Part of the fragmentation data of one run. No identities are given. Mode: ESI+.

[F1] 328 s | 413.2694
S (50-100%) at m/z 133.0658.
M (10-50%) at m/z 122.1465; 151.0864; 185.1203; 219.9289; 317.1314; 343.1946.
W (0-10%) at m/z 95.0471; 105.0732; 117.0772; 119.0929; 128.9497; 135.0801; 136.1115; 157.0148; 172.8681; 172.9911; 202.0920; 212.1478; 212.9196; 215.1121; 219.0708; 246.0228; 251.0020; 264.1385; 275.1583; 285.0508; 291.0940; 302.0616; 305.1410; 323.2225; 325.1289; 331.2583; 333.1519; 335.1502; 336.1604.

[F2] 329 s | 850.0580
S (50-100%) at m/z 437.1943; 808.0095.
M (10-50%) at m/z 173.9899; 209.0746; 227.0397; 236.1010; 277.3150; 301.9578; 309.2013; 313.1721; 318.1473; 323.1414; 335.1405; 339.1508; 365.7381; 373.1556; 416.9454; 434.9563; 438.1801; 439.1907; 477.5415; 496.0540; 522.2881; 527.5731; 543.9821; 563.9885; 564.9816; 571.1339; 586.2486; 597.6813; 635.9850; 675.9614; 679.2961; 711.2538; 809.0161; 822.0172.

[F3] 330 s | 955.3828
S (50-100%) at m/z 415.1440; 489.1815.
M (10-50%) at m/z 416.1473; 417.1434; 433.1545; 434.1624; 490.1839; 491.1784; 492.1827; 507.1923.
W (0-10%) at m/z 278.1709; 293.8443; 312.3556; 365.1295; 373.1541; 380.1065; 392.1274; 395.1414; 396.1333; 397.1326; 398.1456; 415.6804; 415.9992; 418.1361; 427.8546; 435.1612; 453.2198; 454.1663; 505.1533; 509.2020.

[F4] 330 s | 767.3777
S (50-100%) at m/z 301.1778.
M (10-50%) at m/z 302.1819; 415.1468.
W (0-10%) at m/z 317.1442; 397.1379; 416.1508; 417.1392; 418.1404; 489.1875; 490.1852; 491.1902.

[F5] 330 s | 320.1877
S (50-100%) at m/z 96.9926; 126.9596; 128.0653; 128.9701; 131.0807; 131.9686; 148.1021; 173.0043; 251.1313; 253.0843; 255.1115; 256.0661; 259.0622; 262.0499; 263.1400; 273.1186; 280.0961; 287.1212; 296.7993; 297.0874; 317.1439; 318.2894.
M (10-50%) at m/z 105.0730; 137.0232; 170.0432; 184.0846; 213.0504; 241.7368; 241.8204; 243.0351; 248.1534; 258.1276; 259.1166; 267.0545; 301.1043; 318.1474.

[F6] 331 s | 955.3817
S (50-100%) at m/z 415.1457; 489.1829.
M (10-50%) at m/z 416.1485; 417.1428; 418.1442; 433.1549; 490.1871; 491.1797; 492.1722; 507.1902.
W (0-10%) at m/z 110.9573; 119.0929; 121.0973; 135.0790; 161.1593; 224.1223; 259.7385; 278.1630; 288.1541; 337.1417; 345.1257; 360.4138; 373.1587; 395.1290; 396.1540; 401.6615; 411.1314; 430.1118; 435.1608; 449.0571; 452.1327; 485.1375; 508.0903; 508.9161; 589.2065; 597.2922.

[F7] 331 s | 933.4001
S (50-100%) at m/z 185.0959; 263.1442; 279.1725; 355.1459; 373.1536.
M (10-50%) at m/z 61.9300; 121.0639; 159.0793; 162.0194; 171.0817; 173.0933; 185.0768; 187.0772; 211.1056; 222.0948; 239.1476; 249.1200; 251.1229; 254.1715; 275.1381; 277.1602; 278.1680; 280.1767; 291.1738; 301.1532; 302.1686; 309.1856; 315.1476; 319.1717; 327.1537; 337.1396; 338.1302; 356.1430; 357.1426; 374.1504; 375.1491.

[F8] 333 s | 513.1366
S (50-100%) at m/z 137.0412; 144.0433; 147.0249; 186.0563; 200.0536; 205.0290; 266.0602; 268.0791; 277.0937; 278.1059; 279.1164.
M (10-50%) at m/z 103.0469; 109.0099; 116.0652; 117.0601; 123.0257; 125.0206; 131.0762; 132.0486; 140.0404; 158.0630; 159.0703; 160.0709; 194.0827; 212.0551; 219.0984; 224.0549; 241.0319; 247.0931; 249.1048; 261.0794; 264.1548; 267.0772; 267.1001; 304.1546; 471.1525.

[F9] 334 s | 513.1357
S (50-100%) at m/z 109.0141; 130.0678; 131.0752; 137.0449; 158.0625; 159.0679; 180.0805; 186.0540; 212.0567; 268.0819; 279.1145.
M (10-50%) at m/z 118.0657; 120.0396; 123.0280; 132.0784; 138.0526; 144.0418; 147.0254; 160.0268; 160.0704; 163.1971; 175.8088; 181.0808; 183.0869; 200.0511; 205.0274; 213.0940; 217.0804; 221.0787; 234.1541; 239.0728; 250.1097; 277.0979; 278.1051; 280.1105; 280.1362.

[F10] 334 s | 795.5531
S (50-100%) at m/z 795.5430.
M (10-50%) at m/z 233.1957; 246.1510; 259.9439; 294.6877; 300.8834; 329.9051; 343.1432; 355.2148; 391.0625; 409.0828; 410.0898; 450.9022; 461.0423; 494.9202; 539.4105; 555.8698; 558.9616; 581.7183; 603.4320; 612.8259; 613.3433; 629.9817; 665.4041; 682.1993; 702.0643; 730.2865; 757.2565; 793.6667.
W (0-10%) at m/z 382.9033; 389.0499; 538.3894; 560.2328; 617.3918; 745.2988; 793.6163.

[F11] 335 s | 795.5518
S (50-100%) at m/z 795.5426.
M (10-50%) at m/z 229.1016; 246.1540; 292.9647; 295.0805; 299.1664; 301.1353; 319.8464; 328.1937; 347.1882; 405.1191; 437.1795; 486.9119; 513.7044; 520.9791; 554.1065; 563.3223; 568.2315; 635.0970; 774.8391; 777.0566; 793.3692; 793.5598.
W (0-10%) at m/z 209.1495; 361.2682; 408.3141; 499.1974; 547.3434; 600.1751; 610.0795; 627.8152; 648.0679; 652.9512; 655.0125; 667.0425; 789.5729.

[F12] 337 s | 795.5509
S (50-100%) at m/z 795.5420.
M (10-50%) at m/z 135.0066; 148.9413; 188.1027; 210.9320; 224.9870; 226.0720; 243.1343; 263.0688; 273.1612; 319.2309; 321.1005; 329.2039; 332.1789; 357.0060; 377.1878; 413.2917; 421.1989; 427.1177; 437.1797; 452.9581; 506.7495; 509.7603; 545.2872; 559.1306; 573.2619; 581.1515; 640.9132; 647.8701; 661.9990; 672.9254; 685.7173; 722.1176; 745.5427; 755.0120; 793.5820.

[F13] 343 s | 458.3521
S (50-100%) at m/z 230.1381; 286.1999.
M (10-50%) at m/z 158.1165; 172.1310; 174.0743; 218.7529; 231.1365; 287.2041; 342.2632; 343.2700.
W (0-10%) at m/z 102.0579; 116.0652; 173.1404; 173.9348; 174.1633; 176.0754; 183.9793; 205.0452; 221.1200; 234.2332; 236.9673; 245.1091; 249.1137; 253.2046; 265.9563; 275.9248; 312.2993; 326.8538; 344.2671; 346.2265; 349.8895; 366.0656; 390.9797; 399.2598; 455.1594; 458.3454.

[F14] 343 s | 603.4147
S (50-100%) at m/z 268.9182; 292.8319; 313.0771; 329.3991; 349.9197; 353.1284; 367.2051; 409.9969; 416.8358; 426.7766; 431.0221; 453.9161; 455.9537; 472.8387; 503.3148; 540.9044; 548.9512; 561.3544; 580.8352; 591.9876.
M (10-50%) at m/z 291.0534; 331.2113; 375.3581; 386.2754; 421.4851; 454.8197; 495.8547; 521.3835; 562.3828; 569.7906; 596.0331.

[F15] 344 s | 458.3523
S (50-100%) at m/z 230.1381.
M (10-50%) at m/z 102.0567; 116.0695; 158.1182; 174.0764; 231.1467; 286.2027; 287.2094; 342.2658.
W (0-10%) at m/z 45.9629; 109.8614; 115.8465; 129.0627; 132.0676; 148.9704; 148.9898; 154.0882; 159.1276; 170.9605; 172.1324; 184.8522; 194.2113; 201.2101; 209.0083; 210.2388; 220.0616; 228.1926; 244.9874; 250.0033; 261.1227; 278.0611; 298.8600; 343.2655; 346.2038; 371.8148; 397.9046.

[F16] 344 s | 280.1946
S (50-100%) at m/z 150.0922; 224.1283.
M (10-50%) at m/z 151.0953; 152.1052; 195.0916; 226.1438; 280.1913.
W (0-10%) at m/z 81.0130; 93.0658; 96.0617; 108.0850; 110.0991; 122.0387; 125.0961; 132.0897; 136.0835; 149.0178; 149.0894; 153.1286; 154.0882; 154.1203; 183.1048; 191.8030; 192.0125; 194.0837; 206.1238; 209.1040; 220.2093; 222.1184; 225.1281; 247.1071; 250.1481; 251.1469; 253.9492; 263.1495; 264.1287.

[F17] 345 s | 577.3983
S (50-100%) at m/z 291.2399; 312.0564; 320.9863; 492.0988; 577.3978.
M (10-50%) at m/z 136.9905; 197.1597; 204.0573; 219.0678; 283.1754; 291.3316; 298.0382; 312.2111; 319.1170; 321.9034; 324.0279; 349.0521; 349.1971; 353.2628; 376.4653; 379.8169; 380.7755; 426.1885; 430.7532; 451.0158; 494.0566; 494.1053; 507.1841; 513.0638; 518.2521; 521.0696; 522.2515; 534.1026; 540.2283; 575.2935.

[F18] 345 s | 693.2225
S (50-100%) at m/z 426.0969.
M (10-50%) at m/z 65.9996; 175.0310; 250.1040; 250.1858; 274.0698; 300.0885; 301.0917; 302.1077; 304.1960; 317.8916; 331.0952; 340.1116; 363.1012; 376.2452; 387.1128; 412.9842; 425.0553; 427.1054; 428.0992; 429.3004; 448.1624.
W (0-10%) at m/z 239.0520; 250.2488; 258.0731; 259.0780; 287.0908; 288.0728; 303.1035; 317.2142; 356.1119; 363.8221; 368.2543; 424.0670; 427.0248; 569.2042.

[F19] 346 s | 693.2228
S (50-100%) at m/z 426.0995.
M (10-50%) at m/z 64.0895; 120.0504; 137.9191; 171.0333; 209.0844; 222.0649; 227.0185; 238.0743; 255.9862; 276.0898; 287.0792; 300.0878; 301.0906; 302.0924; 305.0975; 305.1407; 311.0972; 318.0973; 330.0890; 336.1261; 350.1088; 391.1091; 413.2712; 420.1536; 420.8229; 421.1741; 427.1019; 428.0844; 428.1114; 448.1603; 529.1464; 549.1790; 567.2067; 568.2310; 577.0848.

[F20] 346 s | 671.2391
S (50-100%) at m/z 249.1011; 279.1138.
M (10-50%) at m/z 129.0672; 156.0410; 158.0588; 185.0485; 186.0560; 186.0798; 203.0557; 204.0686; 206.0751; 211.0890; 214.0808; 231.0942; 234.0812; 250.1081; 253.0920; 278.0776; 280.1079; 305.1234; 387.1069; 405.1172; 545.2236.
W (0-10%) at m/z 60.9829; 104.0515; 110.0471; 117.0556; 132.0759; 141.0595; 188.0699; 196.0712; 224.0952; 251.1222; 266.0588; 381.2027; 388.1588.

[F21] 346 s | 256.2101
S (50-100%) at m/z 171.1025; 172.1130.
M (10-50%) at m/z 45.9035; 106.0134; 108.9288; 116.1101; 129.0739; 137.9051; 146.0960; 152.9513; 155.8298; 155.9515; 156.0535; 156.0822; 157.0944; 158.0938; 158.9910; 160.0744; 163.1434; 170.0977; 172.8653; 176.9028; 182.0943; 184.1092; 185.1147; 189.0778; 191.0814; 195.9625; 196.1047; 200.0682; 254.1997.
W (0-10%) at m/z 93.0523; 173.1062; 246.9287.

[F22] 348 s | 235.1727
S (50-100%) at m/z 179.1060; 235.1703.
M (10-50%) at m/z 45.9157; 91.0570; 103.0569; 106.0662; 107.0492; 115.0543; 118.9670; 119.0503; 120.0483; 121.0697; 121.1026; 123.0457; 131.0891; 133.0660; 133.0979; 134.0689; 135.0477; 135.0820; 138.0619; 148.0875; 149.0725; 158.0064; 163.0721; 172.0840; 176.0780; 177.0816; 178.0510; 178.9072; 180.1107; 187.1051; 201.1340; 205.1239; 216.1028; 219.1360.

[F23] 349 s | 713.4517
S (50-100%) at m/z 141.0525; 172.0631; 201.0747; 214.1178; 219.1474; 243.1095; 257.1429; 269.1400; 276.1794; 280.3126; 287.1953; 294.1309; 324.9818; 341.2138; 342.0562; 360.9429; 375.1922; 407.1968; 430.7906; 439.3255; 465.2009; 471.0227; 480.4862; 539.3315; 610.0646; 617.3519; 681.4245; 693.9767; 709.3495.
M (10-50%) at m/z 187.1023; 287.1346; 435.2469; 466.1844; 557.1418; 601.3117; 609.6960.

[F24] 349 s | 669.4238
S (50-100%) at m/z 125.0094; 132.0211; 133.0798; 147.1227; 184.1089; 189.1250; 199.0956; 215.0858; 216.9433; 228.1506; 243.1257; 257.1372; 259.1102; 265.2783; 268.1549; 271.1486; 283.2191; 283.9531; 287.1616; 315.2006; 385.2043; 387.1442; 397.0794; 407.1930; 435.2346; 436.0611; 444.1024; 482.9586; 525.1530; 539.8540; 557.1935; 573.7625; 596.3925; 606.3344; 665.4345; 667.4198.

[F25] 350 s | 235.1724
S (50-100%) at m/z 179.1059.
M (10-50%) at m/z 63.9240; 95.0656; 95.0870; 98.9784; 103.0549; 107.0484; 107.0901; 118.0635; 119.0811; 123.0462; 129.0673; 130.0800; 130.9326; 134.1035; 137.1024; 139.8920; 147.0421; 149.0919; 149.1333; 153.0794; 155.1004; 159.0815; 161.0607; 164.8794; 164.9637; 175.0706; 177.0936; 181.9226; 191.0596; 191.1477; 192.0733; 201.1537; 203.1090; 217.0254; 219.1416.

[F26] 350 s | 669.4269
S (50-100%) at m/z 139.0646; 171.0386; 193.0621; 201.0070; 212.1363; 227.1237; 242.1888; 243.1158; 252.2332; 286.0632; 309.2468; 326.8502; 341.1293; 361.8472; 382.1635; 384.3454; 385.2317; 413.2676; 435.2386; 436.3854; 437.1549; 461.1831; 485.2577; 494.6942; 526.2939; 597.3386; 597.3894; 627.0276; 655.0176.
M (10-50%) at m/z 155.0727; 213.0649; 250.1734; 256.8884; 382.2997; 424.8463; 582.1021.

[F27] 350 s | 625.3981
S (50-100%) at m/z 625.3912.
M (10-50%) at m/z 243.1127.
W (0-10%) at m/z 123.1162; 126.0664; 133.0729; 156.9500; 171.0621; 172.0788; 199.0936; 200.1079; 215.1384; 236.8662; 246.1103; 259.1187; 271.1482; 276.9804; 281.1530; 287.1480; 297.9662; 311.0168; 331.1967; 339.2498; 340.0678; 340.2770; 341.1955; 342.1962; 376.2145; 391.2152; 420.2307; 507.3906; 525.0801; 541.1265; 570.9961; 622.4097; 623.3599; 623.4114.

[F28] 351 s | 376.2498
S (50-100%) at m/z 312.9326; 376.2555.
M (10-50%) at m/z 105.0710; 121.0886; 133.0683; 140.1487; 152.1083; 175.0443; 202.9559; 265.8914; 269.1531; 289.1110; 305.2071; 307.1533; 316.2474; 317.1718; 333.1701; 352.7769.

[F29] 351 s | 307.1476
S (50-100%) at m/z 134.9484; 212.9314.
M (10-50%) at m/z 60.0432; 97.9692; 121.9684; 135.0825; 139.0741; 157.0822; 160.1225; 169.0844; 169.8357; 174.0609; 178.1202; 178.8487; 193.0539; 207.1196; 207.1826; 210.1351; 235.1571; 248.1315; 253.0654; 258.0126; 270.9325; 277.0038; 284.1143; 289.1518; 291.1588.

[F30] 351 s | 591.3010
S (50-100%) at m/z 307.1430.
M (10-50%) at m/z 309.1403.
W (0-10%) at m/z 72.9500; 104.9548; 145.1068; 207.9970; 225.0858; 228.1838; 246.0105; 250.9012; 282.7506; 292.2533; 295.1149; 301.8716; 305.1725; 305.2038; 305.2351; 306.9832; 307.1923; 308.1476; 318.1794; 326.1779; 348.1718; 351.1827; 369.9181; 376.1916; 383.1565; 389.2502; 408.0127; 437.1135; 437.2300; 447.2708; 472.2938; 509.2306; 510.2147; 588.4008.

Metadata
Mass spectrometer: maXis
Run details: extract: methanol; dose: 10 µM; run type: standard
Project: NIH Pharmacologically Active Library
